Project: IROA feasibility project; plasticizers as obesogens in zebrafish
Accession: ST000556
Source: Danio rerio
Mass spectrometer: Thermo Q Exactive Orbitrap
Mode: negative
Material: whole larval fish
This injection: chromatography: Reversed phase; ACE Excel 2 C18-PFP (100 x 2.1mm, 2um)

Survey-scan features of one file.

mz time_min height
94.924 16.79 2.7e4
862.558 16.79 9.8e4
429.303 16.79 3.7e4
136.863 16.82 7.8e4
240.928 16.82 3.6e4
298.886 16.82 2.6e4
733.548 16.83 7.3e4
170.944 16.85 5.3e4
112.979 16.85 2.9e4
197.963 16.85 6.1e4
925.383 16.86 2.7e4
374.907 16.87 5.7e4
92.928 16.87 4.8e4
442.892 16.87 4.5e4
308.917 16.87 3.3e4
119.947 16.88 1.4e5
141.067 16.88 7.4e4
121.944 16.88 4.8e4
306.918 16.89 1.0e5
112.998 16.89 7.4e4
238.931 16.90 1.1e5
104.954 16.90 1.3e5
296.890 16.90 4.0e4
228.902 16.91 2.8e4
856.607 16.91 4.3e4
452.921 16.92 6.7e4
92.007 16.96 6.0e4
118.992 16.96 5.5e4
196.025 16.96 3.3e4
162.982 16.97 8.3e4
588.895 16.97 2.4e4
520.909 16.98 4.1e4
100.961 16.98 1.2e5
208.014 16.99 2.8e4
149.994 16.99 1.2e5
89.024 16.99 3.3e4
144.992 16.99 3.1e4
384.937 17.00 9.7e4
316.947 17.00 1.7e5
144.923 17.01 5.2e4
100.933 17.01 5.2e4
163.062 17.02 1.4e5
82.040 17.02 1.3e5
98.036 17.02 1.1e5
96.020 17.02 4.1e4
188.057 17.02 1.9e5
138.031 17.02 1.7e5
96.032 17.02 1.7e5
125.035 17.02 1.3e5
175.062 17.02 1.2e5
148.039 17.02 1.2e5
160.027 17.02 1.2e5
185.058 17.02 1.2e5
137.047 17.02 1.2e5
159.043 17.02 1.1e5
126.030 17.02 1.1e5
200.057 17.02 1.1e5
199.073 17.02 9.6e4
148.063 17.02 9.2e4
196.051 17.02 8.4e4
177.042 17.02 8.2e4
187.050 17.02 7.8e4
84.022 17.02 7.7e4
161.035 17.02 7.3e4
175.051 17.02 6.8e4
163.026 17.02 6.6e4
221.059 17.02 6.4e4
201.053 17.02 5.4e4
189.042 17.02 5.3e4
213.053 17.02 5.2e4
151.063 17.02 5.2e4
100.999 17.02 5.0e4
179.057 17.02 4.8e4
222.053 17.02 4.6e4
152.046 17.02 4.6e4
137.023 17.02 4.5e4
204.053 17.02 4.4e4
210.043 17.02 4.4e4
199.063 17.02 4.2e4
187.074 17.02 4.0e4
224.081 17.02 3.4e4
225.089 17.02 3.3e4
187.038 17.02 3.3e4
111.033 17.02 3.1e4
112.028 17.02 3.1e4
238.085 17.02 2.7e4
224.058 17.02 2.6e4
225.053 17.02 2.6e4
216.053 17.02 2.5e4
202.037 17.02 2.5e4
250.085 17.02 2.5e4
146.023 17.03 1.9e5
148.051 17.03 1.9e5
121.041 17.03 1.9e5
171.031 17.03 1.9e5
186.042 17.03 1.8e5
155.024 17.03 1.7e5
136.015 17.03 1.6e5
121.015 17.03 1.6e5
211.073 17.03 1.3e5
